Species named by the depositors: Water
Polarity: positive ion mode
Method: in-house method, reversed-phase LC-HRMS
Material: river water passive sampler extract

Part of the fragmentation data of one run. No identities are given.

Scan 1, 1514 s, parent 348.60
moz:105.0678, int:852; moz:107.0834, int:914; moz:109.0991, int:646; moz:109.1020, int:765; moz:119.0822, int:994; moz:119.0852, int:693; moz:121.0960, int:744; moz:121.0991, int:668; moz:121.1022, int:706; moz:133.0992, int:717; moz:145.0973, int:849; moz:145.1007, int:686; moz:147.1150, int:845; moz:157.0990, int:999; moz:159.1149, int:826; moz:185.1328, int:698; moz:306.1270, int:701; moz:328.3558, int:849.

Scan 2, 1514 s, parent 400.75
moz:105.0678, int:660; moz:107.0819, int:638; moz:107.0848, int:643; moz:109.0991, int:635; moz:119.0822, int:999; moz:121.0960, int:647; moz:121.0991, int:772; moz:123.1127, int:646; moz:131.0823, int:575; moz:133.0992, int:618; moz:145.0973, int:912; moz:147.1116, int:723; moz:147.1167, int:683; moz:159.1131, int:762; moz:159.1184, int:565; moz:175.1100, int:636; moz:183.1135, int:563; moz:383.2230, int:620.

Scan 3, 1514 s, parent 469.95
moz:107.0819, int:639; moz:109.0976, int:631; moz:145.0990, int:636; moz:292.0797, int:658; moz:366.1474, int:892; moz:366.1581, int:651; moz:435.2283, int:640; moz:437.2222, int:623; moz:437.2427, int:654; moz:437.2985, int:666; moz:439.2324, int:841; moz:439.2471, int:775; moz:443.2312, int:746; moz:445.1959, int:999; moz:445.2462, int:647; moz:459.2270, int:655; moz:467.2675, int:737; moz:467.2827, int:627.

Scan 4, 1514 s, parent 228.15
moz:59.0482, int:230; moz:69.0689, int:98; moz:91.0536, int:85; moz:105.0692, int:279; moz:107.0834, int:84; moz:117.0685, int:79; moz:119.0837, int:204; moz:131.0839, int:159; moz:133.0992, int:348; moz:145.0990, int:110; moz:147.1150, int:239; moz:157.0990, int:97; moz:161.0956, int:999; moz:162.0985, int:98; moz:173.1297, int:83; moz:175.1100, int:195; moz:189.1582, int:77; moz:191.1425, int:104.

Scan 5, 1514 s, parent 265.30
moz:55.0522, int:587; moz:105.0678, int:999; moz:107.0819, int:565; moz:107.0848, int:747; moz:119.0822, int:991; moz:121.0991, int:620; moz:131.0839, int:793; moz:133.0976, int:622; moz:143.0802, int:640; moz:143.0852, int:945; moz:145.0957, int:644; moz:145.0990, int:847; moz:145.1024, int:656; moz:157.0990, int:954; moz:159.1149, int:664; moz:169.0987, int:575; moz:171.1129, int:694; moz:171.1165, int:648.

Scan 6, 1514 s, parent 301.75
moz:95.0826, int:721; moz:105.0692, int:786; moz:107.0834, int:999; moz:119.0807, int:730; moz:119.0837, int:913; moz:131.0807, int:577; moz:133.0992, int:671; moz:143.0818, int:694; moz:145.0957, int:775; moz:145.1007, int:786; moz:155.0801, int:650; moz:157.0972, int:819; moz:159.1131, int:655; moz:169.1006, int:725; moz:171.1129, int:733; moz:173.0927, int:630; moz:299.1641, int:577; moz:299.2005, int:812.

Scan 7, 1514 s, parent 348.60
moz:105.0664, int:679; moz:107.0848, int:675; moz:109.0991, int:650; moz:119.0837, int:846; moz:121.0960, int:627; moz:121.0991, int:710; moz:133.0992, int:999; moz:133.1024, int:593; moz:135.0760, int:599; moz:135.0809, int:628; moz:145.1024, int:771; moz:157.0972, int:682; moz:159.1131, int:873; moz:159.1167, int:640; moz:173.0927, int:600; moz:173.1315, int:702; moz:328.3507, int:576; moz:328.3558, int:741.

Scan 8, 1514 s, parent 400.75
moz:95.0840, int:699; moz:107.0834, int:874; moz:109.0976, int:904; moz:119.0822, int:999; moz:119.0852, int:778; moz:121.0991, int:826; moz:133.1008, int:866; moz:145.0973, int:950; moz:147.1133, int:731; moz:171.1165, int:849; moz:173.1278, int:857; moz:175.1119, int:699; moz:377.2061, int:669; moz:383.2203, int:681; moz:385.2236, int:687; moz:385.2402, int:708; moz:397.1912, int:739; moz:399.2307, int:728.

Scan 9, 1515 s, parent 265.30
moz:105.0663, int:783; moz:107.0819, int:597; moz:119.0837, int:999; moz:131.0839, int:719; moz:133.0959, int:634; moz:133.1008, int:652; moz:143.0818, int:794; moz:143.0852, int:633; moz:145.0973, int:802; moz:157.0989, int:868; moz:157.1024, int:912; moz:159.1113, int:546; moz:159.1149, int:878; moz:171.1128, int:786; moz:173.1315, int:544; moz:183.1135, int:565; moz:185.1289, int:563; moz:199.1456, int:598.

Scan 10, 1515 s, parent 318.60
moz:95.0840, int:448; moz:105.0692, int:458; moz:107.0834, int:673; moz:109.1005, int:471; moz:119.0806, int:574; moz:119.0837, int:644; moz:121.0975, int:651; moz:133.0992, int:473; moz:143.0835, int:481; moz:145.0973, int:531; moz:147.1150, int:461; moz:157.0972, int:551; moz:165.0449, int:999; moz:183.1135, int:458; moz:195.1147, int:445; moz:313.1750, int:604; moz:313.1800, int:467; moz:315.1956, int:590.

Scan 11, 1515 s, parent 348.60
moz:105.0678, int:734; moz:107.0834, int:805; moz:119.0806, int:712; moz:119.0837, int:799; moz:121.0960, int:653; moz:123.0769, int:629; moz:131.0823, int:602; moz:133.0992, int:949; moz:133.1024, int:687; moz:145.0956, int:782; moz:145.0990, int:956; moz:157.0989, int:883; moz:159.1149, int:776; moz:159.1184, int:782; moz:171.1147, int:999; moz:213.1260, int:687; moz:268.2595, int:605; moz:328.3557, int:943.

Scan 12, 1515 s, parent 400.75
moz:95.0840, int:792; moz:105.0692, int:655; moz:107.0848, int:847; moz:109.0976, int:777; moz:109.1005, int:724; moz:119.0837, int:769; moz:121.1006, int:999; moz:133.0975, int:696; moz:133.1008, int:885; moz:135.0776, int:670; moz:137.0936, int:668; moz:145.0973, int:797; moz:159.1149, int:889; moz:161.0955, int:697; moz:183.1116, int:912; moz:203.1056, int:716; moz:385.2236, int:700; moz:385.2346, int:655.

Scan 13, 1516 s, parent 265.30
moz:57.0671, int:540; moz:95.0826, int:519; moz:105.0678, int:841; moz:107.0848, int:518; moz:119.0822, int:820; moz:131.0823, int:784; moz:131.0855, int:514; moz:133.0992, int:657; moz:143.0818, int:718; moz:145.0990, int:999; moz:157.0972, int:697; moz:157.1024, int:555; moz:159.1149, int:652; moz:169.0969, int:595; moz:171.1110, int:592; moz:171.1147, int:730; moz:183.1116, int:498; moz:185.1270, int:498.

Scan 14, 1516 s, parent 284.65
moz:81.0673, int:409; moz:95.0840, int:493; moz:107.0848, int:405; moz:119.0822, int:563; moz:119.0868, int:423; moz:121.0975, int:476; moz:131.0839, int:542; moz:143.0818, int:445; moz:143.0852, int:404; moz:145.0990, int:535; moz:157.0972, int:442; moz:159.1131, int:421; moz:169.1024, int:460; moz:171.1128, int:417; moz:185.1289, int:428; moz:201.0480, int:900; moz:201.0520, int:999; moz:271.1692, int:470.

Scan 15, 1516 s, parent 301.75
moz:81.0673, int:505; moz:105.0663, int:790; moz:107.0848, int:614; moz:109.0976, int:555; moz:109.1005, int:558; moz:119.0822, int:818; moz:121.0960, int:583; moz:121.0991, int:827; moz:131.0839, int:636; moz:133.1008, int:779; moz:145.0990, int:994; moz:157.1007, int:999; moz:159.1113, int:511; moz:161.0902, int:584; moz:169.0987, int:667; moz:171.1147, int:581; moz:195.1107, int:541; moz:299.1980, int:667.

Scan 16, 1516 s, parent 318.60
moz:95.0840, int:629; moz:105.0663, int:567; moz:105.0692, int:586; moz:107.0805, int:530; moz:107.0834, int:579; moz:109.1005, int:514; moz:119.0852, int:699; moz:121.0991, int:567; moz:133.0975, int:676; moz:133.1008, int:647; moz:145.0973, int:633; moz:157.0989, int:590; moz:165.0467, int:999; moz:171.1128, int:535; moz:183.1173, int:608; moz:227.1425, int:538; moz:315.1906, int:626; moz:315.1981, int:615.

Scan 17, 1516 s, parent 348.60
moz:95.0826, int:736; moz:105.0692, int:788; moz:107.0834, int:999; moz:109.0976, int:739; moz:109.1005, int:669; moz:119.0822, int:996; moz:119.0852, int:940; moz:121.0960, int:840; moz:131.0839, int:743; moz:133.0975, int:830; moz:145.0973, int:918; moz:147.1150, int:803; moz:157.1007, int:848; moz:187.1093, int:732; moz:328.3506, int:688; moz:328.3557, int:969; moz:339.1945, int:681; moz:341.2116, int:782.

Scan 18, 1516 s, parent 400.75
moz:107.0819, int:585; moz:109.0976, int:664; moz:119.0837, int:685; moz:121.0975, int:753; moz:133.0992, int:999; moz:135.0809, int:535; moz:145.0990, int:525; moz:145.1024, int:696; moz:147.1133, int:591; moz:147.1167, int:573; moz:157.1007, int:601; moz:159.1149, int:794; moz:173.1278, int:678; moz:175.1100, int:557; moz:187.1093, int:549; moz:197.1279, int:521; moz:268.2618, int:603; moz:383.2175, int:676.

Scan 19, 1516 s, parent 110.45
moz:51.0215, int:141; moz:55.0532, int:149; moz:55.9338, int:572; moz:57.9337, int:999; moz:58.0641, int:549; moz:59.0708, int:208; moz:59.9296, int:343; moz:62.9277, int:313; moz:64.9257, int:110; moz:65.0377, int:119; moz:71.9284, int:701; moz:72.9356, int:789; moz:77.0370, int:278; moz:79.0524, int:135; moz:81.9354, int:344; moz:89.9371, int:114; moz:91.0522, int:307; moz:98.9599, int:93.

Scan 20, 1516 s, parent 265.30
moz:57.0682, int:986; moz:95.0840, int:611; moz:105.0678, int:908; moz:107.0819, int:535; moz:107.0848, int:537; moz:109.0975, int:547; moz:119.0821, int:914; moz:119.0852, int:771; moz:131.0823, int:804; moz:131.0855, int:610; moz:133.0991, int:750; moz:143.0818, int:651; moz:143.0851, int:999; moz:145.0990, int:731; moz:145.1024, int:700; moz:157.0971, int:828; moz:159.1148, int:563; moz:171.1128, int:659.

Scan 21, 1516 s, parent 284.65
moz:93.0687, int:821; moz:95.0812, int:680; moz:105.0649, int:774; moz:105.0678, int:956; moz:107.0819, int:999; moz:119.0821, int:928; moz:121.0991, int:707; moz:131.0823, int:731; moz:133.1008, int:796; moz:145.0973, int:800; moz:145.1007, int:754; moz:157.0989, int:879; moz:159.1148, int:908; moz:171.1146, int:746; moz:173.1296, int:756; moz:201.0480, int:867; moz:201.0520, int:769; moz:201.0579, int:812.

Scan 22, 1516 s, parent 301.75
moz:105.0678, int:696; moz:107.0833, int:806; moz:109.0990, int:524; moz:119.0821, int:606; moz:119.0852, int:784; moz:131.0823, int:480; moz:133.0975, int:647; moz:133.1008, int:556; moz:145.0990, int:999; moz:145.1024, int:517; moz:155.0818, int:553; moz:157.0989, int:679; moz:159.1148, int:602; moz:169.1023, int:545; moz:171.1146, int:774; moz:173.0945, int:481; moz:185.1308, int:498; moz:195.1146, int:579.

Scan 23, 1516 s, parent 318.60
moz:95.0826, int:610; moz:105.0678, int:999; moz:107.0833, int:902; moz:119.0806, int:611; moz:119.0837, int:734; moz:121.0991, int:892; moz:131.0807, int:625; moz:135.0808, int:611; moz:143.0818, int:799; moz:157.0989, int:751; moz:159.1130, int:636; moz:165.0431, int:729; moz:165.0485, int:758; moz:313.1799, int:833; moz:313.2072, int:627; moz:315.1881, int:689; moz:315.1931, int:763; moz:315.2005, int:693.

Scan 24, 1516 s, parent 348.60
moz:81.0685, int:625; moz:105.0663, int:635; moz:105.0692, int:687; moz:107.0833, int:878; moz:109.0975, int:636; moz:119.0821, int:884; moz:121.0975, int:730; moz:131.0855, int:612; moz:133.0975, int:765; moz:145.1007, int:751; moz:157.0989, int:670; moz:159.1130, int:712; moz:159.1166, int:670; moz:171.1128, int:604; moz:173.0927, int:637; moz:268.2617, int:999; moz:328.3531, int:646; moz:341.2064, int:796.

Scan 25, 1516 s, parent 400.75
moz:81.0685, int:585; moz:105.0678, int:599; moz:109.0990, int:733; moz:119.0821, int:819; moz:119.0867, int:520; moz:121.1006, int:852; moz:123.0768, int:698; moz:123.1142, int:510; moz:133.0991, int:538; moz:135.0776, int:678; moz:145.0973, int:630; moz:157.1006, int:599; moz:159.1148, int:622; moz:175.1118, int:517; moz:268.2617, int:999; moz:381.2412, int:534; moz:385.1931, int:528; moz:385.2400, int:527.

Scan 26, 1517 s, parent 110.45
moz:51.0225, int:123; moz:55.0532, int:125; moz:55.9327, int:671; moz:57.9337, int:999; moz:58.0641, int:713; moz:59.0719, int:203; moz:59.9285, int:386; moz:62.9277, int:448; moz:65.0366, int:150; moz:67.0525, int:107; moz:71.9284, int:681; moz:72.9356, int:831; moz:77.0370, int:281; moz:77.0395, int:184; moz:79.0536, int:117; moz:81.9367, int:479; moz:89.9384, int:131; moz:91.0522, int:268.

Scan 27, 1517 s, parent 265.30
moz:57.0682, int:999; moz:71.0832, int:460; moz:71.0855, int:453; moz:81.0685, int:507; moz:95.0840, int:662; moz:105.0692, int:708; moz:119.0821, int:776; moz:129.0664, int:524; moz:131.0823, int:761; moz:133.0975, int:506; moz:143.0835, int:650; moz:145.0990, int:688; moz:157.0971, int:680; moz:157.1006, int:516; moz:159.1130, int:573; moz:169.0987, int:490; moz:171.1146, int:470; moz:256.2942, int:480.

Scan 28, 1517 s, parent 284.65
moz:105.0678, int:969; moz:105.0706, int:777; moz:107.0833, int:814; moz:119.0806, int:729; moz:119.0837, int:926; moz:121.0991, int:598; moz:131.0791, int:567; moz:131.0839, int:794; moz:133.0991, int:593; moz:133.1024, int:556; moz:143.0818, int:999; moz:145.0990, int:820; moz:145.1024, int:684; moz:157.0954, int:651; moz:157.0989, int:736; moz:159.1148, int:724; moz:171.1128, int:747; moz:183.1153, int:611.

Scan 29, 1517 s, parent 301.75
moz:105.0663, int:791; moz:105.0692, int:773; moz:107.0804, int:755; moz:109.0975, int:626; moz:119.0806, int:719; moz:119.0852, int:656; moz:121.0991, int:667; moz:131.0823, int:622; moz:133.0959, int:868; moz:133.1024, int:757; moz:135.1151, int:624; moz:143.0818, int:628; moz:145.0990, int:916; moz:157.0971, int:745; moz:169.0968, int:999; moz:195.1185, int:714; moz:299.1931, int:743; moz:299.2004, int:735.

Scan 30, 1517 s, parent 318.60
moz:81.0685, int:540; moz:105.0663, int:570; moz:109.0990, int:498; moz:119.0821, int:999; moz:121.0975, int:637; moz:121.1006, int:473; moz:131.0823, int:503; moz:133.0975, int:476; moz:133.1008, int:476; moz:145.0990, int:608; moz:157.0971, int:569; moz:159.1113, int:522; moz:159.1148, int:500; moz:165.0485, int:595; moz:185.1289, int:481; moz:313.1749, int:781; moz:315.1881, int:664; moz:315.1956, int:511.

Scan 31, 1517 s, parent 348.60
moz:105.0649, int:441; moz:105.0678, int:514; moz:107.0833, int:733; moz:109.0990, int:443; moz:119.0837, int:670; moz:121.0975, int:511; moz:131.0823, int:512; moz:133.0991, int:425; moz:135.0792, int:461; moz:143.0851, int:491; moz:145.0973, int:599; moz:157.0989, int:738; moz:159.1130, int:494; moz:268.2571, int:884; moz:268.2640, int:999; moz:328.3480, int:502; moz:328.3607, int:438; moz:341.2141, int:531.

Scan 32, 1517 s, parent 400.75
moz:107.0819, int:702; moz:109.0975, int:914; moz:109.1034, int:649; moz:119.0806, int:604; moz:119.0837, int:783; moz:121.0960, int:699; moz:123.0784, int:624; moz:133.0975, int:634; moz:135.0792, int:697; moz:145.0990, int:697; moz:147.1149, int:833; moz:159.1130, int:693; moz:159.1166, int:784; moz:173.0945, int:595; moz:268.2549, int:820; moz:268.2617, int:999; moz:377.2005, int:709; moz:389.2043, int:618.

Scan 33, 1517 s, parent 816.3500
moz:641.3509, int:792; moz:643.3577, int:765; moz:647.3557, int:835; moz:649.2252, int:859; moz:651.2370, int:972; moz:651.2836, int:809; moz:655.2989, int:922; moz:657.3094, int:892; moz:659.2761, int:939; moz:673.2819, int:999; moz:675.3015, int:855; moz:683.2964, int:919; moz:683.3258, int:905; moz:691.3569, int:892; moz:699.2827, int:799; moz:703.2942, int:825; moz:709.2675, int:902; moz:709.3049, int:989.

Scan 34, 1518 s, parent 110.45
moz:51.0216, int:160; moz:55.0522, int:111; moz:55.9338, int:629; moz:57.9337, int:999; moz:58.0642, int:566; moz:59.0719, int:186; moz:59.9296, int:366; moz:62.9278, int:403; moz:65.0366, int:122; moz:65.0389, int:114; moz:71.9273, int:672; moz:72.9357, int:805; moz:77.0371, int:246; moz:81.9355, int:372; moz:89.9385, int:129; moz:91.0523, int:200; moz:98.9613, int:111; moz:105.0679, int:101.

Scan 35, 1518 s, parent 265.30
moz:57.0682, int:999; moz:71.0844, int:791; moz:81.0673, int:701; moz:95.0827, int:742; moz:105.0679, int:705; moz:107.0849, int:753; moz:109.0991, int:632; moz:119.0838, int:767; moz:131.0808, int:831; moz:131.0840, int:886; moz:133.0960, int:633; moz:143.0819, int:930; moz:145.0957, int:612; moz:145.0991, int:654; moz:157.0973, int:720; moz:159.1150, int:828; moz:169.0988, int:654; moz:171.1148, int:750.

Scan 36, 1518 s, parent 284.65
moz:95.0840, int:519; moz:105.0664, int:636; moz:105.0693, int:549; moz:107.0820, int:620; moz:119.0822, int:722; moz:119.0853, int:607; moz:133.0960, int:543; moz:133.0993, int:601; moz:143.0819, int:473; moz:143.0853, int:524; moz:145.0974, int:531; moz:147.1151, int:470; moz:157.0990, int:999; moz:159.1150, int:545; moz:169.0952, int:464; moz:171.1130, int:545; moz:171.1166, int:478; moz:193.0963, int:487.

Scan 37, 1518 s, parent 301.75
moz:105.0679, int:695; moz:107.0835, int:999; moz:109.0991, int:660; moz:119.0822, int:917; moz:119.0853, int:760; moz:121.0992, int:817; moz:129.0697, int:709; moz:131.0824, int:828; moz:133.0960, int:578; moz:143.0819, int:824; moz:145.0991, int:824; moz:157.0990, int:751; moz:169.0970, int:713; moz:171.1148, int:798; moz:183.1136, int:584; moz:197.1320, int:577; moz:297.1837, int:587; moz:299.1958, int:614.

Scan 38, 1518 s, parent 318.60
moz:81.0686, int:634; moz:95.0854, int:755; moz:105.0664, int:874; moz:107.0820, int:717; moz:119.0853, int:670; moz:121.0992, int:700; moz:133.0993, int:751; moz:145.0974, int:999; moz:157.1008, int:762; moz:159.1132, int:727; moz:159.1167, int:665; moz:161.0921, int:622; moz:165.0468, int:654; moz:171.1130, int:670; moz:171.1166, int:744; moz:211.1469, int:657; moz:313.1703, int:715; moz:315.1909, int:830.

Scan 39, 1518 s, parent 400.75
moz:81.0686, int:401; moz:107.0835, int:614; moz:109.0991, int:431; moz:119.0807, int:394; moz:119.0838, int:377; moz:121.1007, int:617; moz:123.1159, int:480; moz:133.0993, int:670; moz:135.0793, int:388; moz:137.0921, int:404; moz:145.0991, int:472; moz:149.0935, int:539; moz:151.1094, int:377; moz:159.1150, int:485; moz:268.2551, int:560; moz:268.2620, int:999; moz:268.2712, int:481; moz:381.2086, int:387.

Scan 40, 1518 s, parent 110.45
moz:51.0216, int:116; moz:55.0533, int:113; moz:55.9338, int:539; moz:56.9410, int:100; moz:57.9337, int:999; moz:58.0642, int:565; moz:59.0719, int:179; moz:59.9296, int:301; moz:62.9278, int:361; moz:67.0537, int:99; moz:71.9285, int:650; moz:72.9369, int:649; moz:77.0371, int:280; moz:79.0525, int:142; moz:81.9368, int:329; moz:89.9385, int:113; moz:91.0523, int:206; moz:105.0693, int:113.

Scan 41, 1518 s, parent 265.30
moz:57.0682, int:920; moz:57.0714, int:475; moz:81.0686, int:470; moz:95.0840, int:601; moz:105.0664, int:831; moz:107.0820, int:524; moz:119.0838, int:999; moz:129.0666, int:453; moz:131.0824, int:727; moz:131.0872, int:536; moz:133.0993, int:692; moz:143.0819, int:594; moz:145.0991, int:888; moz:147.1151, int:453; moz:157.0990, int:646; moz:159.1150, int:675; moz:169.1007, int:478; moz:171.1148, int:566.

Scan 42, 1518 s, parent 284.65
moz:81.0673, int:722; moz:105.0679, int:999; moz:107.0835, int:900; moz:119.0822, int:693; moz:119.0853, int:931; moz:121.0992, int:749; moz:131.0840, int:803; moz:133.0993, int:680; moz:143.0802, int:692; moz:143.0853, int:737; moz:145.0991, int:844; moz:147.1151, int:723; moz:157.0990, int:762; moz:159.1132, int:730; moz:171.1130, int:702; moz:171.1166, int:779; moz:181.0979, int:694; moz:183.1155, int:686.

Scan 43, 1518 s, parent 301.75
moz:105.0650, int:793; moz:105.0679, int:999; moz:107.0835, int:848; moz:119.0838, int:828; moz:121.0992, int:689; moz:131.0824, int:639; moz:133.0976, int:754; moz:133.1025, int:790; moz:143.0836, int:659; moz:145.1008, int:804; moz:157.0973, int:634; moz:157.1008, int:901; moz:159.1132, int:883; moz:183.1136, int:692; moz:185.1291, int:650; moz:187.1095, int:632; moz:197.1300, int:699; moz:299.1909, int:646.

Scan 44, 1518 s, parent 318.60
moz:69.0690, int:574; moz:95.0840, int:644; moz:105.0679, int:583; moz:107.0820, int:999; moz:109.0977, int:593; moz:119.0822, int:814; moz:119.0853, int:669; moz:121.0976, int:891; moz:121.1023, int:767; moz:131.0808, int:610; moz:145.1008, int:615; moz:147.1151, int:570; moz:157.1008, int:607; moz:159.1132, int:733; moz:171.1130, int:630; moz:197.1320, int:570; moz:313.1752, int:587; moz:315.1934, int:626.

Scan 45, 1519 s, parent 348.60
moz:105.0664, int:379; moz:105.0693, int:383; moz:107.0835, int:448; moz:109.0991, int:613; moz:119.0822, int:497; moz:119.0853, int:530; moz:121.0992, int:378; moz:131.0824, int:420; moz:133.0976, int:436; moz:133.1009, int:426; moz:145.0974, int:379; moz:145.1008, int:502; moz:159.1114, int:436; moz:159.1150, int:383; moz:183.1136, int:379; moz:268.2620, int:999; moz:268.2666, int:669; moz:341.2093, int:426.

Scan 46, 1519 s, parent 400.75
moz:107.0820, int:785; moz:107.0849, int:747; moz:109.0962, int:687; moz:109.0991, int:805; moz:119.0807, int:810; moz:119.0838, int:921; moz:121.0976, int:720; moz:133.0976, int:781; moz:135.0777, int:773; moz:135.1152, int:702; moz:151.1111, int:877; moz:159.1167, int:743; moz:171.1148, int:671; moz:173.0947, int:948; moz:268.2574, int:999; moz:268.2643, int:834; moz:379.2294, int:790; moz:385.2349, int:680.

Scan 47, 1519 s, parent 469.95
moz:109.1006, int:869; moz:119.0807, int:882; moz:121.0992, int:884; moz:147.1134, int:870; moz:159.1150, int:941; moz:215.1395, int:828; moz:437.2693, int:833; moz:439.2473, int:999; moz:441.2946, int:819; moz:443.2402, int:876; moz:443.2728, int:814; moz:449.2635, int:971; moz:451.2625, int:895; moz:451.2833, int:902; moz:453.2747, int:983; moz:457.2708, int:834; moz:459.2814, int:917; moz:467.2677, int:829.

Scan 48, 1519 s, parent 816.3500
moz:641.2555, int:584; moz:641.3124, int:695; moz:641.3586, int:653; moz:643.2799, int:546; moz:651.2842, int:653; moz:653.3029, int:562; moz:657.3280, int:577; moz:659.2551, int:655; moz:659.2695, int:999; moz:659.3163, int:572; moz:679.2956, int:702; moz:681.2875, int:648; moz:681.3682, int:560; moz:683.2017, int:560; moz:695.2982, int:766; moz:695.3389, int:560; moz:717.3747, int:721; moz:757.4424, int:548.

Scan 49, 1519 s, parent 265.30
moz:55.0532, int:659; moz:57.0682, int:934; moz:57.0703, int:748; moz:105.0692, int:852; moz:107.0863, int:574; moz:119.0837, int:898; moz:121.1006, int:561; moz:129.0664, int:598; moz:131.0839, int:889; moz:133.0975, int:647; moz:143.0835, int:999; moz:145.0990, int:962; moz:157.0989, int:929; moz:159.1113, int:689; moz:159.1166, int:630; moz:169.1005, int:594; moz:171.1165, int:644; moz:173.1296, int:617.

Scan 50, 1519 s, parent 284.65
moz:93.0687, int:596; moz:105.0678, int:999; moz:107.0848, int:633; moz:109.0990, int:656; moz:119.0837, int:988; moz:131.0807, int:580; moz:131.0839, int:720; moz:133.0959, int:627; moz:133.1008, int:673; moz:143.0818, int:623; moz:145.0990, int:865; moz:145.1024, int:718; moz:155.0836, int:654; moz:157.0954, int:568; moz:157.0989, int:815; moz:159.1148, int:821; moz:169.1005, int:571; moz:171.1128, int:639.

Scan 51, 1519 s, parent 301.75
moz:105.0678, int:858; moz:119.0821, int:999; moz:119.0852, int:914; moz:121.0975, int:803; moz:131.0823, int:623; moz:131.0855, int:625; moz:133.0975, int:672; moz:143.0818, int:682; moz:143.0868, int:652; moz:145.0956, int:655; moz:145.0990, int:837; moz:147.1149, int:691; moz:157.0989, int:707; moz:159.1113, int:671; moz:159.1166, int:953; moz:169.0968, int:649; moz:183.1134, int:707; moz:197.1298, int:672.

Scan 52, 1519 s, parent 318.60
moz:105.0692, int:635; moz:107.0833, int:689; moz:109.0975, int:706; moz:109.1005, int:804; moz:119.0821, int:786; moz:121.1006, int:999; moz:133.0959, int:699; moz:133.0991, int:782; moz:135.1118, int:541; moz:143.0818, int:734; moz:145.0990, int:617; moz:157.0989, int:780; moz:159.1113, int:855; moz:169.0987, int:690; moz:171.1110, int:543; moz:227.1065, int:545; moz:315.1906, int:742; moz:315.1956, int:811.

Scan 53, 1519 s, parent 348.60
moz:95.0840, int:672; moz:105.0692, int:838; moz:107.0833, int:761; moz:109.0990, int:803; moz:119.0837, int:990; moz:121.0975, int:869; moz:131.0839, int:587; moz:133.0975, int:750; moz:135.0776, int:599; moz:145.0973, int:591; moz:145.1007, int:898; moz:149.0934, int:602; moz:157.0989, int:708; moz:159.1130, int:588; moz:159.1148, int:588; moz:171.1165, int:767; moz:183.1134, int:641; moz:268.2617, int:999.

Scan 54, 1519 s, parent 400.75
moz:107.0833, int:821; moz:109.0990, int:748; moz:119.0806, int:664; moz:119.0852, int:971; moz:121.0975, int:751; moz:133.0975, int:933; moz:133.1008, int:697; moz:135.0776, int:771; moz:135.1151, int:653; moz:145.0973, int:781; moz:147.1149, int:754; moz:151.1109, int:628; moz:157.1006, int:704; moz:159.1148, int:659; moz:268.2617, int:999; moz:268.2686, int:621; moz:381.2357, int:635; moz:385.2290, int:616.

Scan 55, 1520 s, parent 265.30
moz:57.0692, int:743; moz:81.0685, int:563; moz:95.0853, int:558; moz:105.0678, int:955; moz:107.0848, int:559; moz:119.0837, int:999; moz:131.0823, int:787; moz:131.0855, int:991; moz:133.0991, int:533; moz:143.0818, int:770; moz:145.0973, int:735; moz:145.1007, int:825; moz:155.0818, int:554; moz:157.0971, int:706; moz:157.1006, int:649; moz:159.1130, int:564; moz:169.0968, int:547; moz:171.1146, int:542.

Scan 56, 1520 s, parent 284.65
moz:81.0672, int:539; moz:93.0660, int:548; moz:105.0649, int:670; moz:105.0692, int:790; moz:107.0848, int:749; moz:119.0821, int:664; moz:119.0852, int:999; moz:121.1006, int:538; moz:131.0807, int:638; moz:133.0991, int:545; moz:143.0835, int:564; moz:145.0990, int:906; moz:145.1024, int:539; moz:147.1149, int:545; moz:157.0971, int:703; moz:159.1148, int:624; moz:169.1005, int:567; moz:171.1165, int:714.

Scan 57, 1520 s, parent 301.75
moz:81.0685, int:659; moz:105.0663, int:949; moz:107.0848, int:702; moz:109.0990, int:679; moz:119.0806, int:594; moz:119.0837, int:743; moz:133.0991, int:831; moz:143.0851, int:727; moz:145.0956, int:693; moz:145.0990, int:802; moz:145.1024, int:665; moz:155.0836, int:659; moz:157.0989, int:999; moz:159.1166, int:654; moz:169.0987, int:614; moz:171.1146, int:634; moz:183.1153, int:768; moz:197.1298, int:631.

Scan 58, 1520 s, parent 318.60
moz:81.0672, int:635; moz:95.0826, int:574; moz:95.0853, int:580; moz:105.0692, int:714; moz:107.0833, int:999; moz:119.0837, int:694; moz:121.0991, int:862; moz:131.0823, int:615; moz:131.0871, int:581; moz:145.0990, int:731; moz:145.1024, int:581; moz:157.0989, int:747; moz:159.1148, int:664; moz:165.0449, int:583; moz:199.1118, int:752; moz:313.1774, int:679; moz:315.1931, int:826; moz:315.2005, int:641.

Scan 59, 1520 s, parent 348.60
moz:81.0685, int:557; moz:95.0853, int:609; moz:105.0678, int:692; moz:107.0848, int:723; moz:119.0837, int:999; moz:121.0991, int:591; moz:131.0839, int:624; moz:133.0975, int:577; moz:133.1008, int:711; moz:145.0973, int:806; moz:157.0954, int:650; moz:159.1130, int:666; moz:159.1166, int:583; moz:161.0937, int:526; moz:171.1146, int:702; moz:173.0945, int:549; moz:195.1166, int:558; moz:341.2090, int:545.

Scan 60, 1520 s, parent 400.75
moz:105.0663, int:774; moz:107.0833, int:847; moz:109.0990, int:872; moz:119.0852, int:987; moz:121.0975, int:849; moz:121.1006, int:999; moz:133.1008, int:978; moz:135.0759, int:812; moz:135.0792, int:899; moz:145.0973, int:821; moz:145.1007, int:730; moz:157.1006, int:731; moz:159.1166, int:711; moz:173.1278, int:861; moz:187.1093, int:707; moz:379.2263, int:703; moz:379.2318, int:917; moz:383.2201, int:770.

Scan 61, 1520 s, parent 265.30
moz:91.0522, int:523; moz:95.0826, int:526; moz:105.0677, int:999; moz:107.0848, int:650; moz:109.0990, int:517; moz:119.0836, int:920; moz:129.0680, int:562; moz:131.0838, int:771; moz:133.0991, int:570; moz:143.0834, int:808; moz:145.0972, int:630; moz:145.1006, int:678; moz:155.0835, int:516; moz:157.0971, int:715; moz:157.1006, int:725; moz:159.1130, int:578; moz:169.0968, int:524; moz:171.1146, int:771.

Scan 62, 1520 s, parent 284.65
moz:105.0663, int:699; moz:105.0692, int:749; moz:109.0975, int:596; moz:119.0836, int:999; moz:131.0822, int:661; moz:133.0975, int:869; moz:143.0817, int:824; moz:145.0972, int:629; moz:145.1023, int:559; moz:149.0916, int:566; moz:157.0971, int:640; moz:157.1006, int:695; moz:159.1148, int:886; moz:169.0986, int:604; moz:171.1109, int:544; moz:171.1146, int:643; moz:173.1314, int:594; moz:183.1153, int:565.

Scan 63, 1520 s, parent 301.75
moz:93.0673, int:668; moz:95.0853, int:712; moz:105.0677, int:961; moz:107.0848, int:808; moz:119.0806, int:773; moz:119.0836, int:887; moz:121.0990, int:710; moz:131.0822, int:733; moz:131.0854, int:695; moz:133.0991, int:821; moz:145.0956, int:684; moz:145.1006, int:741; moz:157.0988, int:832; moz:171.1127, int:708; moz:173.1314, int:727; moz:183.1153, int:768; moz:195.1126, int:999; moz:195.1165, int:722.

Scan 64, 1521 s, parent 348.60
moz:95.0826, int:591; moz:95.0853, int:619; moz:107.0833, int:999; moz:109.1005, int:734; moz:119.0852, int:813; moz:121.0975, int:872; moz:123.0784, int:832; moz:131.0838, int:595; moz:133.0959, int:672; moz:133.0991, int:731; moz:143.0834, int:687; moz:145.0972, int:842; moz:157.1006, int:656; moz:159.1095, int:586; moz:159.1148, int:717; moz:171.1127, int:573; moz:173.1296, int:603; moz:183.1134, int:600.

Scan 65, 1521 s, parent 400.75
moz:95.0839, int:571; moz:107.0819, int:999; moz:109.0975, int:631; moz:109.1005, int:694; moz:119.0821, int:756; moz:121.0975, int:730; moz:121.1006, int:704; moz:133.0975, int:772; moz:135.0775, int:707; moz:145.1006, int:647; moz:151.1075, int:585; moz:157.0988, int:680; moz:161.0919, int:594; moz:161.0954, int:604; moz:173.1277, int:594; moz:375.1935, int:624; moz:385.2261, int:676; moz:389.1959, int:643.

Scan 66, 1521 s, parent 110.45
moz:51.0225, int:106; moz:55.9338, int:538; moz:57.9337, int:999; moz:58.0641, int:470; moz:59.0708, int:213; moz:59.9295, int:346; moz:62.9288, int:290; moz:64.9257, int:114; moz:65.0377, int:127; moz:71.9284, int:580; moz:72.9356, int:599; moz:77.0370, int:257; moz:79.0524, int:114; moz:80.9724, int:117; moz:81.9367, int:297; moz:89.9397, int:106; moz:91.0509, int:178; moz:91.0536, int:171.

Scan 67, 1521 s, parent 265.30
moz:91.0522, int:550; moz:95.0853, int:565; moz:105.0677, int:951; moz:107.0819, int:721; moz:119.0821, int:801; moz:121.1006, int:558; moz:131.0822, int:990; moz:131.0854, int:883; moz:133.0975, int:701; moz:143.0801, int:615; moz:143.0834, int:999; moz:145.0972, int:844; moz:157.0988, int:806; moz:157.1024, int:610; moz:159.1130, int:562; moz:169.0968, int:535; moz:171.1146, int:687; moz:185.1288, int:567.

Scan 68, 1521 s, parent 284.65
moz:81.0697, int:530; moz:105.0677, int:999; moz:107.0848, int:894; moz:109.1005, int:576; moz:119.0806, int:894; moz:119.0836, int:912; moz:121.0990, int:506; moz:131.0806, int:547; moz:133.0975, int:644; moz:145.0989, int:639; moz:145.1023, int:534; moz:147.1166, int:508; moz:157.1006, int:638; moz:159.1112, int:741; moz:169.1004, int:572; moz:171.1127, int:520; moz:173.0926, int:512; moz:183.1172, int:532.

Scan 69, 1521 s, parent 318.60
moz:81.0685, int:604; moz:95.0839, int:813; moz:98.9822, int:999; moz:105.0663, int:763; moz:107.0848, int:736; moz:109.0975, int:621; moz:109.1005, int:567; moz:119.0821, int:915; moz:119.0852, int:725; moz:121.1006, int:704; moz:131.0854, int:592; moz:133.1007, int:643; moz:135.1118, int:652; moz:145.0989, int:777; moz:157.1006, int:633; moz:159.1130, int:878; moz:315.1880, int:551; moz:315.1930, int:662.

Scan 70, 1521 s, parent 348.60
moz:98.9822, int:999; moz:98.9850, int:733; moz:105.0677, int:570; moz:107.0833, int:788; moz:107.0862, int:570; moz:109.0990, int:636; moz:119.0806, int:599; moz:119.0852, int:714; moz:121.1006, int:612; moz:123.0784, int:602; moz:131.0838, int:568; moz:133.0975, int:686; moz:145.0989, int:858; moz:157.0988, int:737; moz:159.1148, int:656; moz:171.1127, int:593; moz:173.1277, int:588; moz:341.2114, int:580.

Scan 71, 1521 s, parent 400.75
moz:107.0833, int:999; moz:107.0862, int:619; moz:109.0990, int:643; moz:119.0806, int:719; moz:121.0975, int:685; moz:121.1006, int:733; moz:121.1037, int:613; moz:133.1007, int:668; moz:135.0792, int:589; moz:135.1167, int:619; moz:145.1006, int:603; moz:157.0988, int:619; moz:159.1165, int:603; moz:171.1146, int:586; moz:197.1317, int:572; moz:379.2290, int:640; moz:381.2027, int:729; moz:385.2289, int:748.

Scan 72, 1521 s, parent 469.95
moz:107.0833, int:938; moz:109.0990, int:999; moz:133.0975, int:829; moz:437.2718, int:919; moz:439.2026, int:852; moz:441.2026, int:773; moz:443.2042, int:763; moz:443.2131, int:855; moz:445.2726, int:841; moz:451.2321, int:826; moz:451.2470, int:832; moz:453.2563, int:807; moz:455.2430, int:950; moz:457.2372, int:785; moz:457.2522, int:812; moz:459.2507, int:856; moz:463.2548, int:757; moz:467.2671, int:858.

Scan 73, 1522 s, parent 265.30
moz:79.0524, int:532; moz:91.0522, int:559; moz:91.0549, int:525; moz:105.0678, int:943; moz:107.0834, int:568; moz:119.0821, int:778; moz:119.0852, int:739; moz:129.0664, int:541; moz:131.0839, int:970; moz:133.0975, int:560; moz:143.0835, int:641; moz:145.0990, int:999; moz:157.0936, int:532; moz:157.0989, int:871; moz:159.1148, int:669; moz:169.0950, int:544; moz:169.1005, int:750; moz:173.1296, int:532.

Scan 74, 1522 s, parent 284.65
moz:55.0168, int:999; moz:81.0685, int:885; moz:105.0678, int:782; moz:107.0819, int:672; moz:107.0848, int:892; moz:109.0990, int:699; moz:119.0821, int:780; moz:119.0852, int:852; moz:121.0975, int:685; moz:121.1006, int:885; moz:131.0807, int:708; moz:133.0992, int:761; moz:143.0835, int:829; moz:145.0990, int:792; moz:145.1024, int:634; moz:147.1167, int:642; moz:157.0971, int:678; moz:171.1165, int:841.
